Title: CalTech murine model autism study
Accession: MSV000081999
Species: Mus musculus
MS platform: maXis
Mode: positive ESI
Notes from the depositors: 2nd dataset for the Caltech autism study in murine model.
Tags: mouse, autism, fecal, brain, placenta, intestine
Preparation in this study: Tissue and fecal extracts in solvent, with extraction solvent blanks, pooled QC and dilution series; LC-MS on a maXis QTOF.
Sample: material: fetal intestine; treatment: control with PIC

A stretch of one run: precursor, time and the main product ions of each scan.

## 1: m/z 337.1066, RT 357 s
337.1091 [1.00]
285.0748 [0.22]
129.1007 [0.21]
220.9681 [0.20]
239.0253 [0.20]
317.1345 [0.20]
300.1063 [0.19]
311.8641 [0.19]
330.1923 [0.17]
203.1120 [0.16]
131.0865 [0.16]
240.2442 [0.16]
296.9665 [0.15]
264.9180 [0.15]
259.0101 [0.14]
201.0082 [0.14]
133.0642 [0.13]
316.1289 [0.13]
313.0245 [0.13]
313.2057 [0.13]
123.0422 [0.12]
263.0047 [0.12]
106.0520 [0.12]
193.9917 [0.12]
333.9933 [0.12]
273.2101 [0.11]
332.2198 [0.11]
174.0720 [0.10]

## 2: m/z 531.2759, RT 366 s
119.0862 [1.00]
531.2750 [0.25]
263.1285 [0.12]
133.0656 [0.12]
120.0894 [0.10]
397.2022 [0.07]
135.0809 [0.04]

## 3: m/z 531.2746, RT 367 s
119.0860 [1.00]
531.2756 [0.25]
263.1284 [0.12]
133.0647 [0.11]
397.2016 [0.10]
120.0879 [0.07]
118.0869 [0.04]
135.0807 [0.04]
307.1170 [0.03]

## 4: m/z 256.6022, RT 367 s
135.0831 [1.00]
107.0844 [0.31]
245.0930 [0.31]
254.0969 [0.29]
199.0674 [0.24]
178.0617 [0.17]
190.0651 [0.15]
177.1001 [0.14]
246.7925 [0.13]
251.0260 [0.13]
253.8498 [0.13]
134.1091 [0.12]
119.0872 [0.11]
133.0464 [0.11]
160.9987 [0.10]
245.2868 [0.10]
136.0867 [0.10]
161.1013 [0.10]
218.9970 [0.09]
108.9599 [0.09]
156.0469 [0.08]
176.9974 [0.08]
180.9683 [0.08]
236.0894 [0.08]
144.9797 [0.08]
205.0408 [0.08]
146.9639 [0.07]
206.9954 [0.07]

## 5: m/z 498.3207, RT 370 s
437.1926 [1.00]
498.3214 [0.72]
419.2608 [0.42]
308.2950 [0.22]
222.9482 [0.21]
340.2929 [0.21]
480.3083 [0.20]
357.3031 [0.19]
201.1667 [0.19]
208.0551 [0.18]
404.0356 [0.18]
359.3047 [0.18]
438.1944 [0.17]
395.1556 [0.17]
437.1526 [0.17]
173.0258 [0.16]
339.2627 [0.16]
295.0862 [0.15]
151.0093 [0.15]
263.9828 [0.14]
283.1282 [0.14]
80.0569 [0.13]
240.9149 [0.13]
242.9687 [0.13]
355.2802 [0.13]
416.2198 [0.12]
458.8140 [0.12]
425.3094 [0.12]

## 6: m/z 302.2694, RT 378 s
302.2735 [1.00]
106.0875 [0.48]
241.2202 [0.40]
213.1722 [0.16]
95.0856 [0.16]
247.9714 [0.15]
284.1436 [0.15]
289.9822 [0.15]
234.9486 [0.15]
255.0508 [0.14]
281.1111 [0.14]
283.2472 [0.14]
293.0213 [0.14]
184.2074 [0.13]
279.9965 [0.12]
231.9566 [0.12]
198.9595 [0.11]
261.9854 [0.11]
287.0799 [0.11]
207.0146 [0.11]
208.8164 [0.09]
229.0768 [0.09]
288.1842 [0.08]
189.7863 [0.06]
276.9366 [0.06]
300.2946 [0.06]
243.1050 [0.05]

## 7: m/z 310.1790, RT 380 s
310.1812 [1.00]
208.9733 [0.12]
288.6838 [0.11]
204.1483 [0.11]
194.9847 [0.09]
225.2388 [0.08]
265.9973 [0.08]
215.1784 [0.07]
261.2215 [0.07]
276.9773 [0.07]
239.0046 [0.07]
176.8844 [0.07]
239.1207 [0.05]
255.0000 [0.05]
151.0751 [0.05]
271.2690 [0.05]
181.1473 [0.05]
308.0377 [0.05]
252.8663 [0.04]
292.9843 [0.04]
268.1292 [0.04]
139.1103 [0.04]
293.2036 [0.04]
278.9512 [0.03]

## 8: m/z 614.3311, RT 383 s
614.3266 [1.00]
311.2569 [0.67]
530.2886 [0.29]
596.3205 [0.19]
512.2750 [0.14]
188.0922 [0.13]
206.1054 [0.12]
578.3154 [0.12]
104.1031 [0.09]
220.0339 [0.08]
579.3164 [0.08]
140.0732 [0.08]
531.2933 [0.07]
450.2982 [0.07]
170.0826 [0.07]
313.2628 [0.06]
312.2647 [0.06]
560.2991 [0.06]
473.8298 [0.05]
122.0631 [0.05]
159.0848 [0.05]
311.1982 [0.05]
542.8395 [0.05]
581.3452 [0.04]
184.0714 [0.04]
513.2780 [0.04]
124.0768 [0.04]
157.0454 [0.04]

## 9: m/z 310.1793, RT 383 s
310.1781 [1.00]
184.0750 [0.15]
125.0705 [0.10]
184.0251 [0.10]
153.0753 [0.10]
274.0163 [0.09]
175.1325 [0.08]
181.0368 [0.07]
291.1752 [0.07]
177.1232 [0.07]
221.0794 [0.07]
127.1111 [0.06]
239.0455 [0.06]
111.1045 [0.06]
245.9780 [0.06]
226.0070 [0.05]
254.9311 [0.05]
302.1184 [0.03]

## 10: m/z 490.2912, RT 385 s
490.2864 [1.00]
431.2151 [0.83]
104.1086 [0.82]
184.0716 [0.57]
487.2521 [0.32]
413.3770 [0.31]
442.7585 [0.28]
459.0001 [0.24]
228.9789 [0.24]
403.2137 [0.22]
399.0829 [0.21]
432.0062 [0.21]
400.2249 [0.19]
161.1283 [0.19]
428.0814 [0.19]
137.0970 [0.18]
357.2773 [0.18]
132.9980 [0.17]
210.8999 [0.17]
275.1166 [0.17]
134.1085 [0.16]
253.9358 [0.16]
278.1374 [0.16]
441.7742 [0.16]
85.0258 [0.16]
166.0633 [0.16]
179.9612 [0.16]
447.0429 [0.16]

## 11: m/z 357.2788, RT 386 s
249.1853 [1.00]
187.1529 [0.83]
245.2117 [0.72]
161.1314 [0.71]
198.1354 [0.65]
175.1624 [0.64]
314.9944 [0.62]
175.1179 [0.60]
321.2625 [0.60]
339.2632 [0.59]
229.2032 [0.57]
184.0728 [0.55]
254.0457 [0.55]
152.0267 [0.53]
302.1730 [0.53]
147.1154 [0.52]
348.0103 [0.52]
119.0826 [0.50]
134.9721 [0.50]
208.0235 [0.50]
303.0529 [0.50]
336.1470 [0.50]
135.1243 [0.48]
278.0580 [0.48]
149.1326 [0.47]
287.2008 [0.47]
121.1017 [0.45]
284.9988 [0.45]

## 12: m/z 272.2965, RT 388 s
272.2932 [1.00]
183.1231 [0.13]
244.0337 [0.09]
139.0376 [0.09]
247.8740 [0.08]
197.1209 [0.07]
105.0733 [0.07]
197.9913 [0.07]
103.0759 [0.06]
239.0439 [0.06]
140.0354 [0.06]
240.0994 [0.06]
83.0820 [0.06]
115.9707 [0.06]
206.0669 [0.05]
248.8448 [0.05]
247.0269 [0.04]
248.7334 [0.04]

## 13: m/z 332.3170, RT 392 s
332.3200 [1.00]
330.3051 [0.26]
122.0827 [0.16]
284.2945 [0.15]
149.0581 [0.14]
150.0612 [0.14]
99.1222 [0.13]
262.9116 [0.11]
287.1434 [0.10]
123.0849 [0.10]
196.1057 [0.10]
286.2009 [0.10]
278.2157 [0.09]
104.1054 [0.09]
312.1252 [0.09]
239.9967 [0.08]
241.1286 [0.08]
297.2209 [0.08]
309.9145 [0.08]
132.9697 [0.07]
187.1339 [0.07]
308.9961 [0.07]
184.9090 [0.06]
257.0113 [0.06]
164.9818 [0.06]
285.2979 [0.05]
322.9965 [0.05]
329.1984 [0.05]

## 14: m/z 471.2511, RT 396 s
431.2157 [1.00]
447.1812 [0.92]
471.2473 [0.60]
311.2623 [0.45]
140.0668 [0.32]
449.7249 [0.31]
432.2297 [0.31]
413.2022 [0.29]
410.3792 [0.22]
468.5268 [0.22]
196.9578 [0.20]
272.9721 [0.20]
451.1204 [0.20]
469.3208 [0.20]
320.0652 [0.19]
454.2039 [0.19]
469.2881 [0.19]
280.9634 [0.17]
314.8563 [0.17]
434.0318 [0.17]
115.9656 [0.17]
138.9771 [0.17]
330.1400 [0.17]
353.1656 [0.16]
215.1586 [0.15]
424.0683 [0.15]
118.9208 [0.15]
309.1751 [0.15]

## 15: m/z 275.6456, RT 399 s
256.0067 [1.00]
184.0781 [0.75]
270.9588 [0.75]
99.0882 [0.66]
240.1037 [0.66]
214.9391 [0.64]
104.1074 [0.59]
164.9980 [0.54]
83.0876 [0.51]
86.0983 [0.51]
266.1321 [0.48]
216.9756 [0.45]
219.0670 [0.40]
194.0331 [0.38]
154.9391 [0.36]
228.9715 [0.36]
255.0076 [0.35]
235.0808 [0.34]
109.0986 [0.33]
242.1058 [0.33]
135.0824 [0.32]
247.1211 [0.32]
127.1190 [0.31]
203.0449 [0.31]
195.9717 [0.30]
255.9796 [0.30]
172.1405 [0.28]
153.9911 [0.27]

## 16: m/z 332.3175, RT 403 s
332.3193 [1.00]
122.0805 [0.22]
116.0725 [0.08]
123.0822 [0.08]
118.0873 [0.07]
330.2621 [0.06]
330.3073 [0.06]
211.9765 [0.06]
284.9400 [0.05]
238.0832 [0.05]
315.8211 [0.04]
86.0587 [0.04]
131.0320 [0.04]
269.2491 [0.04]
305.1903 [0.04]
85.0785 [0.03]
184.0736 [0.03]
238.1848 [0.03]
284.1247 [0.03]
284.2898 [0.03]
250.7970 [0.03]
303.1735 [0.03]
102.0535 [0.03]
255.9988 [0.03]
291.0505 [0.03]
306.7297 [0.03]
256.2685 [0.02]
290.8940 [0.02]

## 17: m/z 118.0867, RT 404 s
118.0865 [1.00]
118.0565 [0.13]
117.9669 [0.05]
118.2761 [0.04]

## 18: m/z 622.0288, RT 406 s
622.0283 [1.00]
361.2722 [0.36]
165.0900 [0.28]
187.1494 [0.11]
287.2380 [0.11]
362.2729 [0.10]
335.0758 [0.09]
133.0991 [0.08]
332.9553 [0.08]
619.2908 [0.07]
539.9993 [0.06]
477.9770 [0.06]
429.3239 [0.06]
603.2972 [0.06]
269.2260 [0.06]
291.9410 [0.06]
170.9657 [0.05]
246.9216 [0.05]
151.1683 [0.05]
315.2796 [0.05]
271.2392 [0.05]
430.3737 [0.05]
429.3687 [0.04]
619.3520 [0.04]
580.8613 [0.04]
331.9699 [0.04]
441.0164 [0.04]
467.1252 [0.04]

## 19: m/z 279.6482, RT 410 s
184.0748 [1.00]
240.1049 [0.86]
217.9802 [0.41]
149.0240 [0.33]
210.9659 [0.33]
241.1006 [0.28]
150.0412 [0.25]
219.0608 [0.23]
276.0609 [0.23]
261.1142 [0.23]
261.0846 [0.22]
90.9749 [0.21]
112.9888 [0.21]
148.0384 [0.21]
167.0321 [0.20]
111.1163 [0.18]
172.9507 [0.18]
244.1437 [0.18]
228.9828 [0.17]
211.0614 [0.16]
185.0830 [0.16]
137.0693 [0.14]
183.0444 [0.14]

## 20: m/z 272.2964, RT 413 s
272.2978 [1.00]
154.9434 [0.25]
190.9648 [0.24]
136.9334 [0.22]
254.2825 [0.12]
174.9918 [0.10]
172.9592 [0.09]
228.9779 [0.09]
118.9201 [0.08]
221.9509 [0.07]
242.9596 [0.07]
253.0512 [0.07]
158.9889 [0.06]
140.9836 [0.06]
190.9890 [0.06]
238.2260 [0.06]
117.9577 [0.05]
192.9691 [0.05]
246.9881 [0.05]
238.0386 [0.05]
250.9639 [0.05]
229.9845 [0.04]

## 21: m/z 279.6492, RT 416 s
184.0743 [1.00]
104.1091 [0.43]
124.9998 [0.42]
216.9826 [0.42]
240.1017 [0.36]
172.9540 [0.30]
154.9409 [0.28]
271.1434 [0.28]
112.9887 [0.24]
158.0430 [0.23]
180.9575 [0.22]
162.9463 [0.19]
169.0461 [0.19]
118.1600 [0.17]
130.9994 [0.16]
198.9691 [0.15]
246.9654 [0.15]
184.1072 [0.14]
250.1183 [0.14]
81.0693 [0.14]
246.9827 [0.13]
91.0564 [0.11]
190.9635 [0.11]
245.9778 [0.11]
167.0192 [0.10]
255.0014 [0.10]
163.0177 [0.10]
119.0882 [0.10]

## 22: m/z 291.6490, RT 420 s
240.1008 [1.00]
104.1074 [0.70]
228.9749 [0.69]
149.0101 [0.57]
181.0070 [0.53]
216.9779 [0.51]
80.0614 [0.46]
198.9757 [0.45]
172.9538 [0.43]
86.0978 [0.42]
118.9199 [0.40]
162.9442 [0.39]
171.9213 [0.37]
189.0815 [0.37]
79.0533 [0.33]
273.0112 [0.33]
184.0736 [0.31]
132.9843 [0.30]
159.0744 [0.29]
190.9577 [0.28]
195.0333 [0.28]
241.9833 [0.28]
112.9887 [0.26]
218.9766 [0.26]
125.0014 [0.25]
265.1056 [0.25]
279.1180 [0.25]

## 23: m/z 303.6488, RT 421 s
86.0961 [1.00]
184.0764 [1.00]
273.1621 [0.95]
265.1086 [0.92]
249.1694 [0.85]
136.9324 [0.80]
216.9798 [0.78]
232.9731 [0.75]
240.1029 [0.75]
214.0803 [0.73]
254.2821 [0.73]
112.9202 [0.70]
147.0178 [0.70]
162.9512 [0.70]
258.2110 [0.70]
302.1035 [0.65]
231.1736 [0.63]
271.9785 [0.63]
289.1626 [0.63]
180.9536 [0.60]
212.2395 [0.58]
187.1466 [0.55]
213.9643 [0.55]
258.0410 [0.53]
258.1850 [0.53]
213.9955 [0.50]
222.9676 [0.50]
203.0537 [0.48]

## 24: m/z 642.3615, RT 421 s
339.2904 [1.00]
642.3589 [0.49]
340.2937 [0.17]
304.0773 [0.15]
624.3555 [0.07]
606.3557 [0.07]
220.0352 [0.06]
188.0871 [0.06]
558.3286 [0.05]
341.2980 [0.05]
206.1026 [0.04]
121.1023 [0.04]
135.1183 [0.04]
268.0564 [0.03]
491.1647 [0.03]

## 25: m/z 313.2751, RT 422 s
313.2709 [1.00]
296.2953 [0.62]
149.0653 [0.39]
125.1348 [0.20]
240.0154 [0.16]
295.6872 [0.16]
297.2979 [0.16]
190.9657 [0.13]
307.0427 [0.12]
308.6874 [0.12]
311.1348 [0.12]
268.3001 [0.12]
311.2426 [0.12]
279.1207 [0.12]
122.1043 [0.11]
229.2267 [0.11]
97.0977 [0.11]
240.0964 [0.11]
261.1533 [0.11]
292.1396 [0.11]
154.9421 [0.10]
185.9514 [0.10]
217.0493 [0.10]
257.0881 [0.10]
268.1519 [0.10]
310.1595 [0.09]
311.2927 [0.09]
85.0996 [0.08]

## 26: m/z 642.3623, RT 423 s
339.2917 [1.00]
642.3586 [0.65]
340.2950 [0.23]
304.0771 [0.13]
624.3444 [0.12]
220.0430 [0.08]
286.0687 [0.06]
265.2566 [0.06]
558.3120 [0.05]
640.2701 [0.05]
188.0892 [0.05]
121.1005 [0.05]
625.3630 [0.05]
268.0569 [0.05]
259.1900 [0.05]
606.3390 [0.05]
340.6714 [0.04]
607.3683 [0.04]
489.2443 [0.04]
98.0518 [0.04]
225.1084 [0.04]
491.1016 [0.03]
546.6138 [0.03]
583.2108 [0.03]
607.3321 [0.03]
470.3849 [0.03]
638.9648 [0.03]
206.1072 [0.03]

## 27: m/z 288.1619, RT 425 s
184.0739 [1.00]
240.1019 [0.73]
277.1566 [0.68]
136.9291 [0.26]
278.1264 [0.23]
216.9743 [0.20]
198.9708 [0.18]
268.1572 [0.18]
166.0597 [0.16]
286.1539 [0.15]
276.2070 [0.14]
190.9635 [0.13]
259.9988 [0.12]
136.9005 [0.11]
131.0017 [0.10]
270.2322 [0.10]
181.0222 [0.10]
213.8709 [0.10]
280.1297 [0.09]
201.0811 [0.09]
143.0127 [0.08]
200.9692 [0.08]
269.1567 [0.08]
240.2900 [0.08]
279.1506 [0.08]
211.9557 [0.08]
88.0369 [0.07]
268.8492 [0.07]

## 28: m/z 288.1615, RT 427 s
184.0752 [1.00]
240.1042 [0.76]
277.1568 [0.71]
88.0393 [0.70]
246.9893 [0.64]
154.9404 [0.59]
277.1131 [0.41]
210.9669 [0.38]
181.0303 [0.36]
118.9185 [0.34]
136.9333 [0.33]
86.0946 [0.30]
275.7162 [0.30]
198.9697 [0.27]
207.9987 [0.23]
278.1208 [0.23]
278.3076 [0.23]
250.9726 [0.22]
140.8634 [0.20]
143.0156 [0.20]
270.1898 [0.20]
281.7398 [0.20]
192.9531 [0.19]
229.9829 [0.19]
286.2681 [0.19]
146.0995 [0.18]
242.1039 [0.18]
259.9868 [0.18]

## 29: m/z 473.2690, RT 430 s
433.2345 [1.00]
473.2694 [0.89]
467.2085 [0.40]
442.7432 [0.35]
313.2778 [0.31]
308.9457 [0.26]
451.7487 [0.25]
449.1988 [0.23]
270.9297 [0.19]
228.9777 [0.16]
136.9299 [0.16]
434.2382 [0.16]
172.9532 [0.15]
415.2277 [0.13]
443.2381 [0.12]
118.9195 [0.11]
452.2534 [0.11]
210.9693 [0.11]
353.2710 [0.11]
314.2792 [0.10]
154.9439 [0.10]
431.1928 [0.09]
416.2250 [0.09]
190.9690 [0.08]
452.7473 [0.08]
146.0006 [0.08]
195.0018 [0.08]
382.9755 [0.08]

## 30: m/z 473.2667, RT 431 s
433.2319 [1.00]
473.2673 [0.97]
449.1962 [0.65]
313.2752 [0.44]
442.7409 [0.37]
467.2114 [0.35]
308.9458 [0.32]
136.9338 [0.28]
451.7502 [0.28]
434.2400 [0.22]
252.9208 [0.18]
443.2403 [0.16]
415.2239 [0.15]
228.9817 [0.13]
210.9691 [0.12]
326.9566 [0.12]
154.9418 [0.12]
314.2789 [0.11]
452.2534 [0.11]
290.9382 [0.10]
364.9704 [0.08]
411.1789 [0.08]
172.9509 [0.08]
450.2023 [0.07]
468.2119 [0.07]
449.1447 [0.07]
382.9820 [0.07]
270.9324 [0.07]

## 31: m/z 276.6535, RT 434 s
184.0751 [1.00]
104.1063 [0.64]
118.9216 [0.59]
219.2168 [0.47]
180.9581 [0.45]
167.0293 [0.40]
125.0028 [0.39]
112.9918 [0.38]
151.1536 [0.37]
150.0340 [0.35]
149.0147 [0.34]
180.0851 [0.34]
154.9433 [0.31]
216.9760 [0.29]
271.9890 [0.27]
221.1181 [0.26]
268.1479 [0.26]
198.9665 [0.25]
257.1458 [0.25]
131.0038 [0.23]
135.9247 [0.23]
192.9581 [0.23]
199.9752 [0.23]
196.9286 [0.22]
251.9955 [0.22]
113.1350 [0.20]
135.1184 [0.20]
240.1063 [0.20]

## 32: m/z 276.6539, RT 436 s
154.9427 [1.00]
221.1221 [0.90]
180.9548 [0.82]
216.9779 [0.79]
104.1071 [0.76]
118.9197 [0.76]
272.7699 [0.66]
228.9816 [0.65]
198.9710 [0.62]
184.0752 [0.50]
268.8302 [0.49]
88.9796 [0.47]
158.0420 [0.47]
269.1519 [0.47]
256.0010 [0.46]
136.9296 [0.44]
151.0213 [0.44]
201.0051 [0.44]
161.1042 [0.41]
224.1107 [0.40]
267.8794 [0.38]
162.9472 [0.37]
258.2169 [0.34]
119.0856 [0.32]
268.1495 [0.32]

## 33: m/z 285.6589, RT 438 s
184.0741 [1.00]
268.3019 [0.57]
277.1570 [0.47]
104.1002 [0.42]
190.9568 [0.41]
269.3057 [0.41]
148.1130 [0.40]
282.9352 [0.37]
216.9780 [0.36]
112.9927 [0.35]
136.9327 [0.32]
240.0778 [0.28]
133.9793 [0.25]
152.0260 [0.24]
244.0220 [0.24]
118.9224 [0.22]
149.1149 [0.19]
254.9986 [0.19]
260.1634 [0.19]
259.1464 [0.18]
267.1694 [0.18]
237.1897 [0.17]
148.9804 [0.16]
157.1618 [0.16]
241.0961 [0.16]
202.9374 [0.14]
228.9752 [0.14]
252.9548 [0.14]

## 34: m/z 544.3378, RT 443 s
544.3349 [1.00]
184.0749 [0.44]
104.1091 [0.25]
485.2656 [0.23]
339.2892 [0.19]
146.9823 [0.18]
340.2923 [0.12]
475.2177 [0.10]
124.9998 [0.09]
522.3542 [0.09]
518.2548 [0.08]
86.0946 [0.08]
486.2680 [0.07]
499.2852 [0.06]
527.7471 [0.06]
242.2812 [0.05]
154.9419 [0.05]
412.1687 [0.05]
185.0844 [0.05]
510.5042 [0.05]
459.2483 [0.04]
476.2034 [0.04]
141.0750 [0.04]
485.1306 [0.04]
541.2507 [0.04]
208.0024 [0.04]
321.2082 [0.04]
86.0649 [0.04]

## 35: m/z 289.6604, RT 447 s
184.0721 [1.00]
240.0959 [0.81]
188.9256 [0.45]
265.2552 [0.36]
255.9998 [0.31]
172.9503 [0.29]
246.9541 [0.28]
246.9218 [0.23]
170.9176 [0.22]
174.9778 [0.22]
268.1100 [0.20]
265.1222 [0.19]
146.9988 [0.19]
214.9490 [0.19]
213.9649 [0.18]
160.0977 [0.16]
181.9388 [0.16]
109.1003 [0.16]
131.0002 [0.15]
224.0442 [0.15]
244.9488 [0.15]
272.9644 [0.15]

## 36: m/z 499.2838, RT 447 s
496.3381 [1.00]
184.0739 [0.89]
497.3472 [0.50]
459.2516 [0.33]
475.2118 [0.24]
104.1068 [0.23]
499.2906 [0.23]
185.0746 [0.12]
125.0006 [0.11]
460.2477 [0.11]
154.9429 [0.08]
469.2697 [0.07]
477.7744 [0.06]
210.9663 [0.06]
258.1174 [0.06]
339.2909 [0.06]
325.0866 [0.06]
361.2721 [0.06]
379.2914 [0.06]
86.0988 [0.05]
478.3254 [0.05]
496.2691 [0.05]
313.2764 [0.05]
164.0049 [0.04]
166.0717 [0.04]
479.2256 [0.04]
457.2047 [0.04]
239.1310 [0.04]

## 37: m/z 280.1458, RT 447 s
184.0742 [1.00]
104.1086 [0.64]
216.9773 [0.53]
240.1026 [0.39]
172.9525 [0.35]
190.9625 [0.35]
192.9590 [0.27]
255.0010 [0.26]
154.9406 [0.26]
162.9465 [0.24]
83.0845 [0.24]
269.1348 [0.24]
118.9187 [0.22]
136.9339 [0.21]
198.9670 [0.20]
167.0445 [0.18]
180.9518 [0.18]
228.9825 [0.17]
100.0006 [0.16]
246.9815 [0.16]
112.9915 [0.15]
246.7378 [0.13]
163.0174 [0.12]
176.9473 [0.12]
278.1893 [0.12]
230.9939 [0.12]
175.9302 [0.11]

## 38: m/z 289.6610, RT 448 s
184.0738 [1.00]
240.1017 [0.81]
256.0052 [0.39]
167.0452 [0.35]
281.1389 [0.31]
95.0882 [0.27]
124.9976 [0.26]
213.9552 [0.26]
129.9669 [0.25]
273.9936 [0.24]
83.0871 [0.23]
212.9654 [0.23]
232.9412 [0.21]
252.9545 [0.21]
279.1349 [0.20]
81.0707 [0.19]
226.9402 [0.17]
105.1074 [0.16]
280.1431 [0.16]
224.1004 [0.15]
241.9665 [0.15]
280.8683 [0.14]
154.9429 [0.14]
104.1084 [0.13]
181.0518 [0.13]
240.0062 [0.13]
258.0868 [0.13]
281.1864 [0.13]

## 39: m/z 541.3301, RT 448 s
541.3312 [1.00]
485.2647 [0.78]
104.1074 [0.61]
486.2675 [0.15]
339.2899 [0.15]
504.3463 [0.13]
184.0755 [0.11]
86.0956 [0.10]
146.9829 [0.10]
339.2213 [0.06]
475.2116 [0.05]
162.9476 [0.05]
180.9574 [0.04]
512.2993 [0.04]
511.7952 [0.04]
198.9696 [0.03]
278.9366 [0.03]
357.2328 [0.03]
504.2825 [0.03]
240.0983 [0.03]
212.0518 [0.03]
105.1116 [0.03]
340.2906 [0.03]

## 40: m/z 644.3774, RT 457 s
341.3082 [1.00]
644.3744 [0.71]
342.3054 [0.37]
304.0804 [0.33]
626.3666 [0.18]
220.0397 [0.14]
608.3572 [0.09]
268.0573 [0.09]
188.0940 [0.08]
627.3719 [0.06]
482.3197 [0.06]
609.3513 [0.06]
642.4006 [0.06]
286.0656 [0.06]
552.2096 [0.05]
504.3103 [0.05]
216.0507 [0.04]
136.9355 [0.04]
560.3235 [0.04]
104.1051 [0.04]
550.2453 [0.04]
407.0081 [0.04]
398.1545 [0.04]
610.3669 [0.04]
80.0516 [0.03]
181.8894 [0.03]
342.1115 [0.03]
553.2579 [0.03]

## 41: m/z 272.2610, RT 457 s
272.2605 [1.00]
254.2489 [0.15]
265.8244 [0.13]
154.9434 [0.12]
172.9487 [0.12]
244.2637 [0.11]
255.2491 [0.08]
85.0985 [0.08]
161.9684 [0.08]
227.2664 [0.08]
244.2408 [0.08]
246.9945 [0.07]
136.9279 [0.07]
137.9362 [0.07]
233.9459 [0.06]
254.1957 [0.06]
90.0486 [0.06]
194.9652 [0.05]
221.0549 [0.05]
264.9824 [0.05]
238.0252 [0.05]
228.9762 [0.05]
253.0800 [0.05]
266.9229 [0.05]
168.9753 [0.04]
195.9013 [0.04]
228.9465 [0.04]

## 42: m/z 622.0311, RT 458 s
622.0308 [1.00]
619.3615 [0.11]
299.1427 [0.09]
618.4613 [0.07]
477.9928 [0.07]
540.0024 [0.07]
620.3791 [0.06]
333.1322 [0.06]
245.9393 [0.06]
541.0070 [0.06]
269.9431 [0.05]
227.9306 [0.05]
334.1493 [0.05]
521.4902 [0.05]
618.3350 [0.05]
246.9155 [0.05]
271.9320 [0.05]
347.1647 [0.04]
620.2890 [0.04]
289.9380 [0.04]
339.2794 [0.04]
522.6689 [0.04]
552.2149 [0.04]
232.9244 [0.04]
393.9802 [0.04]
290.9223 [0.04]
374.9420 [0.04]
413.9770 [0.04]

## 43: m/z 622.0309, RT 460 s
622.0294 [1.00]
393.9711 [0.08]
477.9942 [0.07]
457.9835 [0.06]
331.9550 [0.06]
540.0102 [0.06]
620.3605 [0.05]
270.0066 [0.05]
388.9360 [0.05]
309.9481 [0.05]
429.2773 [0.05]
121.1042 [0.05]
600.7892 [0.05]
199.1514 [0.05]
500.7657 [0.05]
533.8854 [0.04]
115.0313 [0.04]
166.9609 [0.04]
455.0306 [0.04]
576.2526 [0.04]
351.9803 [0.04]
455.9907 [0.04]
545.7611 [0.04]
559.0259 [0.04]
290.9350 [0.04]
291.9454 [0.04]
324.2425 [0.04]
210.9642 [0.04]

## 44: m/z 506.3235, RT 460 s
506.3224 [1.00]
184.0734 [0.62]
365.3057 [0.61]
488.3148 [0.24]
366.3097 [0.18]
104.1070 [0.15]
125.0009 [0.10]
216.0646 [0.09]
334.3131 [0.09]
86.0955 [0.07]
366.2721 [0.07]
367.3158 [0.06]
365.2658 [0.06]
503.2934 [0.05]
492.3323 [0.05]
193.9981 [0.04]
291.2767 [0.04]
109.0926 [0.04]
192.9607 [0.04]
451.8087 [0.04]
335.3182 [0.04]
467.1344 [0.04]
105.1115 [0.04]
112.0420 [0.04]
173.0176 [0.04]
210.9733 [0.04]
447.2263 [0.04]
396.2142 [0.04]

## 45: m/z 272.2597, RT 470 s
272.2608 [1.00]
244.2625 [0.24]
254.2524 [0.17]
243.1899 [0.06]
245.2702 [0.06]
244.3027 [0.05]
253.2604 [0.05]
235.2010 [0.04]
242.1883 [0.04]
230.2532 [0.03]
137.1271 [0.03]
246.9855 [0.03]
161.1315 [0.03]
171.1046 [0.03]
222.9419 [0.03]
154.9411 [0.03]
199.0712 [0.03]
174.8996 [0.03]
255.2426 [0.03]
133.0681 [0.02]
136.9318 [0.02]
183.1806 [0.02]
253.2107 [0.02]
185.1092 [0.02]
212.1465 [0.02]
226.2517 [0.02]
161.8422 [0.02]
206.8325 [0.02]

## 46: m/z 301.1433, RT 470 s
301.1431 [1.00]
136.9314 [0.14]
190.9617 [0.14]
95.0856 [0.12]
221.0551 [0.10]
118.9213 [0.09]
154.9252 [0.08]
210.0609 [0.08]
283.1321 [0.08]
116.9870 [0.08]
254.2516 [0.08]
88.0397 [0.07]
229.9736 [0.07]
231.9960 [0.07]
198.1183 [0.07]
290.1620 [0.07]
281.1638 [0.06]
241.9777 [0.06]
297.0120 [0.06]
299.1437 [0.06]
210.9664 [0.06]
271.9880 [0.06]
155.0482 [0.05]
246.9955 [0.05]
259.1756 [0.05]
281.2682 [0.05]
175.0379 [0.05]
268.2716 [0.05]

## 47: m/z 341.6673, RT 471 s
258.0032 [1.00]
149.0219 [0.80]
220.0001 [0.76]
324.1614 [0.65]
328.1617 [0.65]
306.0007 [0.60]
228.9863 [0.58]
200.9391 [0.56]
240.0963 [0.56]
317.9987 [0.56]
118.9245 [0.55]
319.6570 [0.55]
333.6642 [0.55]
267.2715 [0.53]
323.3294 [0.53]
141.1623 [0.49]
315.1546 [0.49]
319.0303 [0.49]
136.0504 [0.47]
119.0821 [0.45]
316.0393 [0.44]
85.1035 [0.42]
190.9703 [0.42]
284.2093 [0.42]
333.1657 [0.40]
214.9604 [0.38]
234.9964 [0.38]
248.8777 [0.38]

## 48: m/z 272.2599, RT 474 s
244.2637 [1.00]
254.2465 [0.56]
198.1272 [0.30]
245.2659 [0.29]
256.2052 [0.28]
238.1580 [0.21]
216.8898 [0.20]
235.0432 [0.16]
215.1652 [0.16]
226.2598 [0.16]
186.9671 [0.15]
212.8875 [0.15]
214.1539 [0.15]
139.1127 [0.13]
224.1385 [0.13]
95.0844 [0.13]
183.9379 [0.13]
184.8771 [0.11]
214.1306 [0.11]
231.0107 [0.09]
138.1452 [0.08]
254.1840 [0.08]

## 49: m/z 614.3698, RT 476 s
614.3674 [1.00]
341.3043 [0.68]
327.1726 [0.54]
560.3281 [0.41]
158.0838 [0.40]
140.0710 [0.38]
176.0919 [0.19]
548.3300 [0.19]
110.0582 [0.18]
342.3096 [0.16]
328.1719 [0.14]
578.3451 [0.14]
561.3411 [0.14]
596.3569 [0.13]
220.0379 [0.11]
294.0786 [0.09]
254.1427 [0.07]
341.2595 [0.07]
562.3475 [0.07]
241.1313 [0.07]
239.1285 [0.06]
122.0616 [0.06]
597.3616 [0.06]
168.0640 [0.06]
274.0964 [0.06]
333.9261 [0.06]
210.9592 [0.06]
280.1933 [0.06]

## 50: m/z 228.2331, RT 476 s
228.2299 [1.00]
204.9697 [0.14]
194.9599 [0.13]
135.0820 [0.11]
159.0434 [0.10]
224.9453 [0.09]
111.0829 [0.09]
147.9583 [0.09]
158.1515 [0.09]
185.1049 [0.09]
114.0344 [0.08]
83.0872 [0.07]
131.0475 [0.06]
149.0100 [0.06]
159.9661 [0.06]
121.9695 [0.06]
130.1186 [0.06]
183.1285 [0.06]
163.9576 [0.06]

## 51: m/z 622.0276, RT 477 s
622.0278 [1.00]
245.9410 [0.11]
393.9809 [0.09]
477.9942 [0.08]
248.9156 [0.08]
319.1672 [0.06]
283.0187 [0.06]
341.3087 [0.06]
604.4237 [0.06]
178.1699 [0.05]
212.9145 [0.05]
81.0732 [0.05]
184.0720 [0.05]
620.3079 [0.05]
359.2290 [0.05]
415.9707 [0.05]
267.0156 [0.05]
321.1247 [0.05]
488.2348 [0.05]
104.1046 [0.05]
247.9325 [0.05]
313.1518 [0.05]
193.2044 [0.04]
461.2653 [0.04]
133.0727 [0.04]
267.9431 [0.04]
338.2777 [0.04]
191.9574 [0.04]
